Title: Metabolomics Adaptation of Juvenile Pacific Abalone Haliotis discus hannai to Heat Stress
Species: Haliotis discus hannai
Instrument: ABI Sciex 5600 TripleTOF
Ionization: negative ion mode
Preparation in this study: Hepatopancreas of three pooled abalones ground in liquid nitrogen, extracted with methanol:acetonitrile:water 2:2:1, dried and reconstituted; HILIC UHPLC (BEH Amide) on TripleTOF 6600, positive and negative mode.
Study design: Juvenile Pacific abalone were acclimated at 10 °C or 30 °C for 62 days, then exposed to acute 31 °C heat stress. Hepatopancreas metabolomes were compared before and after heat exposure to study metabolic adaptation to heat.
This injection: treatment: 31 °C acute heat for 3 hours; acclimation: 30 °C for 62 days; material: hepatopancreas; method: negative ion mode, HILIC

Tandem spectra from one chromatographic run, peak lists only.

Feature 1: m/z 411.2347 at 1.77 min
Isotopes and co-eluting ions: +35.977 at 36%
171.004 100
78.962 41
122.978 41
124.004 27
140.982 27
349.142 27
359.288 27
411.236 27
59.018 14
61.988 14
79.956 14
80.964 14
95.025 14
96.972 14

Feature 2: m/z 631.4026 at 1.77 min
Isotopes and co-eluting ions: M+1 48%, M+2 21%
179.034 100
535.249 13
122.978 10
558.094 10
91.017 7
107.053 7
112.981 7
121.027 7
281.252 7
553.221 7
587.214 7

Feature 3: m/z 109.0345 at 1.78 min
79.959 100
50.006 50
68.016 50
41.004 43
56.980 43
61.991 43
82.031 43

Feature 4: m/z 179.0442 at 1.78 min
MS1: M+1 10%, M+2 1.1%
59.012 100
134.038 48
98.952 42
63.963 36
78.987 22
79.960 22
87.045 22
94.979 22
96.959 22
106.043 22
107.049 22
117.032 22
45.000 15
77.039 15

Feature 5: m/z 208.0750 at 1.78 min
79.958 100
122.975 36
80.964 18
124.006 12
59.014 10
94.981 10
164.037 10
81.952 7
96.023 7
106.980 7
136.006 7
41.997 5
61.989 5
82.961 5

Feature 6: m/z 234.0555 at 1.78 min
124.007 100
79.958 41
80.966 27
126.055 15
106.979 8
98.025 6
41.997 5
121.992 5
205.002 5

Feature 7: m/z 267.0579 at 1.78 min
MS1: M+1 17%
124.007 100
122.975 41
79.955 26
94.981 9
61.989 4
89.024 4

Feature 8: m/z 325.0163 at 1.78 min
122.975 100
183.012 64
124.004 40
94.978 20
79.958 16
209.115 16
83.051 12
87.009 12
281.087 12
84.019 8
96.962 8
106.043 8
171.100 8
197.117 8

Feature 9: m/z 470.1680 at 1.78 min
188.995 100
122.977 9
179.035 9
124.007 6
168.033 6
213.016 6
256.228 6
362.117 6
370.319 6
438.114 6

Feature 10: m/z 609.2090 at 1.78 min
533.154 100
511.162 33
122.977 17
179.041 17
201.007 17
505.174 17
527.178 17
592.193 17
107.052 8
124.000 8
140.982 8
180.031 8
189.007 8
205.024 8

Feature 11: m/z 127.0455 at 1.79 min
41.999 100
41.015 40
79.958 40
83.957 40
55.019 20
59.017 20
44.998 17
45.996 17
57.037 17

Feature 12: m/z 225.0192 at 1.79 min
83.049 100
59.014 24
81.034 15
79.960 9
41.998 7
94.979 6
125.074 6
61.989 4
76.973 4
82.068 4
122.040 4
123.049 4
149.009 4
181.015 4

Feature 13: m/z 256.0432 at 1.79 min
79.958 100
124.011 46
220.143 37
80.964 28
148.046 28
152.005 28
41.998 19
59.014 19
61.991 19
96.959 19
106.982 19
108.046 19
125.071 19
142.082 19

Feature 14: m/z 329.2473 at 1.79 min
124.011 100
122.977 80
205.030 80
80.966 60
137.988 60
138.992 60
221.151 60
79.956 40
96.961 40
169.104 40
209.123 40
211.132 40
220.151 40
236.111 40

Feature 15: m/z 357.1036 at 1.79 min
179.036 100
107.055 34
59.014 21
79.958 19
96.961 12
106.045 12
153.092 9
61.986 6
80.971 6
109.031 6
121.035 6
123.045 6
153.987 6
195.144 6

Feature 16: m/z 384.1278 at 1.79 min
193.086 100
194.073 100
59.011 67
61.987 67
79.954 67
80.917 67
107.050 67
122.971 67
124.004 67
164.058 67
179.036 67
181.072 67
247.102 67
275.127 67

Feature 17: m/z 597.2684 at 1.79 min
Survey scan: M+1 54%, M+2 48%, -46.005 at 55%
565.231 100
179.034 60
579.215 60
122.977 40
241.132 40
283.117 40
508.208 40
535.243 40
536.264 40
553.264 40
123.981 20
145.034 20
167.040 20
177.080 20

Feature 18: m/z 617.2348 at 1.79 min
541.180 100
513.178 30
573.218 18
581.226 18
96.962 12
165.057 12
179.036 12
497.193 12
565.218 12
585.180 12
75.008 6
116.927 6
122.977 6
140.987 6

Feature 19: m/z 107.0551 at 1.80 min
107.052 100
77.043 53
92.031 53
79.959 40
105.034 40
80.967 26
93.035 13
41.006 11
47.003 11
60.980 11
65.019 11
71.013 11
79.056 11
95.011 11

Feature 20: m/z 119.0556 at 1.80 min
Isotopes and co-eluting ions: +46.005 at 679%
59.015 100
76.970 7

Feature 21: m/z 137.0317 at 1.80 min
76.970 100
94.979 10

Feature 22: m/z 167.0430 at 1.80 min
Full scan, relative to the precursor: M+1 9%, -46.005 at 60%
122.037 100
108.021 29
123.045 18

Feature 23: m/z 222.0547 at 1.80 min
93.996 100
78.984 81
63.962 68
122.040 68
108.021 28
150.059 24
79.958 22
123.041 16
91.981 12
114.019 12
124.006 12
135.032 12
59.016 9
64.968 9

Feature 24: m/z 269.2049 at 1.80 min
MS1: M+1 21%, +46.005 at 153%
122.975 100
79.954 25
81.953 20
94.984 20
125.998 20
96.976 15
93.993 10
124.970 10
189.069 10
208.177 10
251.170 10
41.006 5
42.001 5
45.001 5

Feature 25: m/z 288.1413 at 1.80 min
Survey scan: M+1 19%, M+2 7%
224.165 100
61.988 60
87.056 8
80.967 6
90.985 6
261.113 6
124.004 5
182.129 5
235.097 5

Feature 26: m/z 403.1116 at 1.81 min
96.958 100
201.018 19
243.017 19
257.005 19
140.987 14
200.015 14
59.016 10
61.989 10
122.974 10
123.086 10
124.004 10
127.053 10
256.012 10
269.010 10

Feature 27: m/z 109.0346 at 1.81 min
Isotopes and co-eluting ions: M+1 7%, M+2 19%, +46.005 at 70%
41.004 100
68.013 100
81.045 100
76.967 50
79.965 50
55.017 43
81.977 43
94.019 43

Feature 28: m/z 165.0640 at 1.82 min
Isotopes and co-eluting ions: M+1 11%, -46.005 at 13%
103.056 100
119.050 89
72.993 80
101.039 39
147.043 17
117.035 15
74.991 8
91.057 8
45.000 7
74.001 7
77.037 7
93.035 5

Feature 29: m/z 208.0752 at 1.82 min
79.956 100
80.965 26
122.978 20
59.013 9
94.984 9
124.007 9
106.983 7
136.011 7
138.001 7
164.042 7
148.038 5

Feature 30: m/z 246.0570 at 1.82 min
80.964 100
94.031 73
106.982 60
219.039 53
138.057 46
79.958 43
188.032 34
123.081 26
124.006 26
177.014 26
184.080 26
61.992 17
137.099 17
139.118 17

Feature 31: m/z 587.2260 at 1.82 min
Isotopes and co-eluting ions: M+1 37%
511.178 100
483.180 29
543.198 20
484.196 5

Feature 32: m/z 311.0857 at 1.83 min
124.007 100
152.003 64
183.014 39
106.982 33
79.959 9
80.964 9
184.022 9
59.015 6
122.977 6
179.998 6
181.017 6
219.050 6
74.028 4
83.053 4

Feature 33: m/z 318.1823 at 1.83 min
124.007 100
311.165 56
80.965 26
122.978 20
182.121 20
190.018 20
226.119 20
61.992 13
73.045 13
79.960 13
106.983 13
115.038 13
183.012 13
237.978 13

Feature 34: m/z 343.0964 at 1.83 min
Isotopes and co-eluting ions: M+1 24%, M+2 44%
122.980 100
165.053 88
147.048 72
283.266 46
140.987 33
59.017 25
127.048 25
81.034 16
85.033 16
96.959 16
103.053 16
119.053 16
120.018 16
124.007 16

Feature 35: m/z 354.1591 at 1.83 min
122.974 100
79.958 43
296.201 43
124.007 28
126.015 28
154.098 28
182.125 28
183.101 28
196.142 28
204.033 28
224.030 28
278.177 28
96.963 14
104.040 14

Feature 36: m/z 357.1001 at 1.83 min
107.050 100
179.035 81
106.041 19
357.099 17
121.026 14
123.042 14
59.012 10
79.955 10
80.966 10
153.980 10
313.085 10
61.988 7
91.020 7
108.024 7

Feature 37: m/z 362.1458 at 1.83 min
122.975 100
207.019 96
79.955 82
124.004 49
179.035 49
61.988 33
106.985 33
239.966 33
357.269 33
41.995 16
60.020 16
80.964 16
87.007 16
88.041 16

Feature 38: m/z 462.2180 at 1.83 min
124.011 100
122.975 66
98.023 27
106.980 27
136.050 27
153.980 27
205.032 27
238.058 27
276.175 27
384.157 27
444.194 27
59.013 13
61.982 13
79.956 13

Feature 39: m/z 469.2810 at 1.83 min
255.230 100
451.241 32
122.978 21
124.009 16
121.029 11
138.982 11
179.035 11
267.036 11
284.189 11
369.211 11
381.314 11
391.224 11
59.013 5
78.924 5

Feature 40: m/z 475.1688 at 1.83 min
122.977 100
167.040 58
122.037 35
124.009 23
255.233 23
336.990 23
374.148 23
385.831 23
469.300 23
79.960 12
106.039 12
108.024 12
121.026 12
126.006 12

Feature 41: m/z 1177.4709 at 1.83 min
587.180 100
589.211 81
588.195 38
590.228 19
123.050 6
167.033 6
475.145 6
483.161 6
543.179 6
586.577 6
591.239 6
137.988 5
141.991 5
344.106 5

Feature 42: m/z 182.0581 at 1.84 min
96.960 100
59.016 28
79.961 28
82.962 19
42.001 9
60.018 9
61.989 9
80.965 9
81.957 9
93.973 9
123.984 9
125.014 9
138.014 9
40.949 8

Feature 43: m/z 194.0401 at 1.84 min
79.959 100
41.999 81
124.007 81
80.965 48
61.990 32
86.024 32
59.018 16
82.006 16
92.023 16
96.963 16
101.059 16
106.983 16
108.991 16
151.019 16

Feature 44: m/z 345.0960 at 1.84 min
123.045 100
167.036 40
122.040 16
148.041 12
59.017 8
89.025 8
99.004 8
116.927 8
124.007 8
126.004 8
179.043 8
201.027 8
73.026 4
79.958 4

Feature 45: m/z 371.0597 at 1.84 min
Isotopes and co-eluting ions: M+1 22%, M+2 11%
343.046 100
122.975 80
245.014 80
285.040 80
61.987 60
177.022 60
205.008 60
257.048 60
283.020 60
309.035 60
317.211 60
59.016 40
106.044 40
125.022 40

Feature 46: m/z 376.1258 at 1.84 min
179.032 100
107.050 27
102.002 14
106.046 14
119.977 14
121.024 14
122.975 14
151.040 14
182.049 14
295.892 14
59.013 7
61.990 7
79.958 7
80.969 7

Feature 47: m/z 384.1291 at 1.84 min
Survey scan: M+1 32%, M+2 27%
122.977 100
194.067 100
79.955 67
83.051 67
86.025 67
124.001 67
179.035 67
181.072 67
193.086 67
275.134 67
61.986 33
80.965 33
107.041 33
108.053 33

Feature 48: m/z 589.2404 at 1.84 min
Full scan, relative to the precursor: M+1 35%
513.188 100
485.193 28
545.221 15
486.206 5

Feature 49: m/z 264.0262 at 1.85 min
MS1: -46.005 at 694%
124.004 100
61.987 75
79.958 75
119.974 75
80.969 50
96.047 50
107.050 50
116.933 50
122.040 50
178.048 50
83.014 25
84.019 25
100.039 25
111.006 25

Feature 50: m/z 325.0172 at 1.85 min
122.975 100
209.121 40
183.008 30
79.954 12
171.100 10
80.965 7
96.958 7
59.018 5
71.013 5
85.029 5
94.979 5
99.011 5
119.018 5
124.006 5

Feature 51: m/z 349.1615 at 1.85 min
124.004 100
122.974 50
325.180 47
96.959 21
69.032 15
79.959 15
94.981 15
59.017 10
81.067 10
83.051 10
107.052 10
111.083 10
112.040 10
121.029 10

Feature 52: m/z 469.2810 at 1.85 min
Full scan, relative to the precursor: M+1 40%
255.235 100
451.244 18
122.974 10
195.004 10
79.959 5
152.998 5
187.064 5
207.956 5
283.181 5

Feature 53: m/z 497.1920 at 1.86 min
301.219 100
122.974 82
304.236 56
205.024 42
255.237 42
303.239 28
373.118 28
59.012 14
79.958 14
123.979 14
146.959 14
167.042 14
171.985 14
195.008 14

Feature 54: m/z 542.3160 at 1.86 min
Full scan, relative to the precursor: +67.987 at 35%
303.237 100
122.978 22
124.007 22
179.037 22
497.184 22
448.190 14
79.955 7
118.028 7
153.003 7
167.034 7
170.995 7
186.060 7
191.998 7
201.023 7

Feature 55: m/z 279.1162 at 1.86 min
124.011 100
79.959 34
80.966 34
123.042 21
96.962 14
140.036 14
171.056 14
184.003 14
59.013 7
81.953 7
100.932 7
106.982 7
113.033 7
122.012 7

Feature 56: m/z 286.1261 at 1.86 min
59.014 100
42.000 42
79.960 42
80.967 42
122.978 42
60.017 28
61.988 28
106.980 28
124.007 28
126.041 28
152.078 28
47.000 14
58.028 14
83.057 14

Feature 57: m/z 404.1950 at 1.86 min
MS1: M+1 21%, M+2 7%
386.162 100
124.004 65
96.962 61
79.956 54
250.073 46
165.006 28
179.030 28
207.057 28
80.966 19
107.049 19
178.029 19
189.018 19
206.052 19
320.116 19

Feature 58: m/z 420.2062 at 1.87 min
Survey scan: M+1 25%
404.174 100
124.004 24
312.227 24
108.013 20
112.039 20
122.978 15
161.132 15
192.035 15
215.143 15
59.014 10
80.917 10
121.067 10
122.101 10
129.024 10

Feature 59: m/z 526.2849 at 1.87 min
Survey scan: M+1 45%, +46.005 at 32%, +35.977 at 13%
301.221 100
122.977 10
152.996 10
257.226 10
224.032 7
78.957 5
170.999 5
193.009 5
256.244 5
267.045 5
271.202 5
298.044 5
330.257 5
360.029 5

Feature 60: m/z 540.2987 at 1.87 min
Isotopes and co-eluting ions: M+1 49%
301.216 100
238.047 22
257.223 22
96.958 15
122.975 15
152.994 15
312.053 15
312.175 15
526.223 15
61.988 7
165.970 7
179.028 7
182.015 7
199.139 7

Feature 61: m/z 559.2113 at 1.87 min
59.012 100
313.186 75
122.974 50
269.197 50
79.956 25
96.949 25
113.023 25
124.006 25
124.969 25
135.124 25
140.982 25
177.037 25
179.037 25
182.057 25

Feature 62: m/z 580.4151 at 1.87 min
479.298 100
59.014 43
303.227 43
521.299 34
122.977 26
175.068 26
352.216 26
461.294 26
536.241 26
559.186 26
563.241 26
83.011 17
157.050 17
193.074 17

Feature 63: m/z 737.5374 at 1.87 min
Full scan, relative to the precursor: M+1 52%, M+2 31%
611.197 100
509.454 67
513.191 67
701.250 67
122.980 33
167.036 33
179.039 33
205.032 33
227.035 33
353.187 33
557.234 33
565.201 33
584.160 33
593.199 33

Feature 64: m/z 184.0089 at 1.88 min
41.999 100
97.986 43
112.999 12
97.006 9

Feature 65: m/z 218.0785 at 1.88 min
110.024 100
79.959 19
175.066 14
80.965 11
119.038 8
176.043 8
41.998 5
82.028 5
96.049 5
106.985 5
118.034 5
124.009 5
125.016 5
138.057 5

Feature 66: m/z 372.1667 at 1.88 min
291.890 100
203.027 72
59.014 54
107.049 54
122.975 54
124.007 54
219.010 54
61.989 36
78.919 36
121.032 36
144.030 36
150.019 36
170.023 36
190.020 36

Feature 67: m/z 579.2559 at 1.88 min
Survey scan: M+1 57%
535.233 100
122.975 80
351.212 80
126.908 60
491.241 60
124.975 40
171.003 40
372.169 40
386.181 40
517.200 40
561.225 40
79.963 20
116.932 20
140.972 20

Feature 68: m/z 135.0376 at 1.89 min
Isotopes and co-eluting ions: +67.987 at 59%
79.959 100
99.932 43
80.966 26
61.989 17
65.017 17
76.969 17
107.977 17
91.034 9
95.949 9
107.054 9
41.002 7
41.998 7
45.998 7
59.012 7

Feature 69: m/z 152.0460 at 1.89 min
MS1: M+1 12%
79.956 100
106.979 8

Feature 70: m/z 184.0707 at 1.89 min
41.998 100
97.987 61
97.002 14
112.997 7

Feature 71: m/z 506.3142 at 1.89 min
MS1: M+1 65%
281.247 100
179.032 90
224.032 33
353.219 33
107.050 22
122.980 22
140.990 22
242.047 22
303.234 22
79.960 11
119.954 11
121.033 11
124.011 11
137.993 11

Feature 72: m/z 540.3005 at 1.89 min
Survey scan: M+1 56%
301.221 100
122.974 21
311.170 21
152.992 14
312.071 14
483.247 14
506.283 14
121.989 7
124.007 7
137.998 7
164.019 7
189.070 7
203.013 7
205.030 7

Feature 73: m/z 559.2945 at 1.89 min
269.188 100
313.184 26
59.015 13
124.011 13
137.984 13
179.037 13
301.211 13
304.238 13
331.198 13
462.275 13
540.268 13
559.302 13
79.959 6
80.962 6

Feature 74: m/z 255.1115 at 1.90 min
167.080 100
42.000 36
125.071 30
61.988 19
80.966 19
108.044 19
79.956 15
58.030 12
184.003 12
83.048 8
111.027 8
154.952 8
168.066 8

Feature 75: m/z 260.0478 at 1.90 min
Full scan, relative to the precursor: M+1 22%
80.966 100
79.959 13
42.000 10
109.041 10
150.067 10
152.045 10
178.059 10
255.233 10
61.987 6
98.023 6
133.989 6
137.073 6
154.100 6
167.085 6

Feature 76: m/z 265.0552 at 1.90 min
96.962 100
59.014 61
41.999 35
80.961 17
111.022 13
124.003 13
61.990 9
77.037 9
79.959 9
95.976 9
135.081 9
85.027 4
101.057 4
106.983 4

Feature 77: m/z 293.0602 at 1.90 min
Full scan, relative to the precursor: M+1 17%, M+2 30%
96.960 100
221.153 34
220.149 12
236.106 9
249.020 8
184.066 8
79.956 5

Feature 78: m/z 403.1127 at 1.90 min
96.959 100

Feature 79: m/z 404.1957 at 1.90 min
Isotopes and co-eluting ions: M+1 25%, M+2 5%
96.959 100
124.006 71
386.167 56
178.021 21
250.073 21
79.956 16
106.982 16
176.006 16
207.061 16
97.957 11
132.014 11
320.116 11
348.119 11

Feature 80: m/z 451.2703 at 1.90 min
255.230 100
404.174 60
195.008 10
225.159 10
433.317 8
122.975 6
124.007 6
201.017 6
367.280 6

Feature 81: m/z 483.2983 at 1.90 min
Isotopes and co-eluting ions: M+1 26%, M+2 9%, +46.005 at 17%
255.233 100
122.978 9
152.998 7
451.325 7
157.052 6
227.037 6

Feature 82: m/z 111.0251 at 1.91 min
42.000 100

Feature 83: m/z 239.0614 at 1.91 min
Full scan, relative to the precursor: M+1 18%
159.089 100
223.030 36
124.007 14
74.992 10
79.958 10
61.990 8
193.031 8
59.015 6
91.022 6

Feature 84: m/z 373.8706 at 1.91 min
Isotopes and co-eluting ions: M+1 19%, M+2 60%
293.893 100
78.917 8
80.965 8
117.921 5
122.977 5
263.856 5

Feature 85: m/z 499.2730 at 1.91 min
303.234 100
499.266 28
122.977 17
472.212 17
121.036 11
259.235 11
281.249 11
421.332 11
463.237 11
59.013 6
80.914 6
96.973 6
137.991 6
293.041 6

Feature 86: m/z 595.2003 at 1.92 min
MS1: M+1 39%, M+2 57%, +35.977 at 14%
551.176 100
536.150 32
523.149 27
522.130 21
461.294 16
508.116 16
535.138 16
553.148 16
73.026 11
122.977 11
137.988 11
303.232 11
339.197 11
403.081 11

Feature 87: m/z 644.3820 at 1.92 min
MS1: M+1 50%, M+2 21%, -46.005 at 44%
122.977 100
79.955 27
94.977 8
551.173 6

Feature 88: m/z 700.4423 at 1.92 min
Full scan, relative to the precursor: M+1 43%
179.035 100
122.975 6
107.047 5

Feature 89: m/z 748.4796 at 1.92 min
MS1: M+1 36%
227.069 100
179.033 22
137.988 17
301.226 17
504.300 17
122.981 11
184.059 11
672.166 11
42.000 6
205.032 6
227.198 6
228.076 6
296.036 6
302.220 6

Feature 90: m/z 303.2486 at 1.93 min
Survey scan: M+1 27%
61.989 100
79.958 100
80.965 100
122.977 100
124.007 100
41.998 50
59.015 50
75.014 50
94.981 50
99.011 50
120.964 50
121.995 50
124.972 50
135.024 50

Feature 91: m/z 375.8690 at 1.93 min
295.891 100
124.007 16
293.891 16
59.014 8
79.959 8
80.916 8
42.004 4
78.919 4
94.975 4
96.962 4
122.986 4
148.039 4
170.030 4
179.032 4
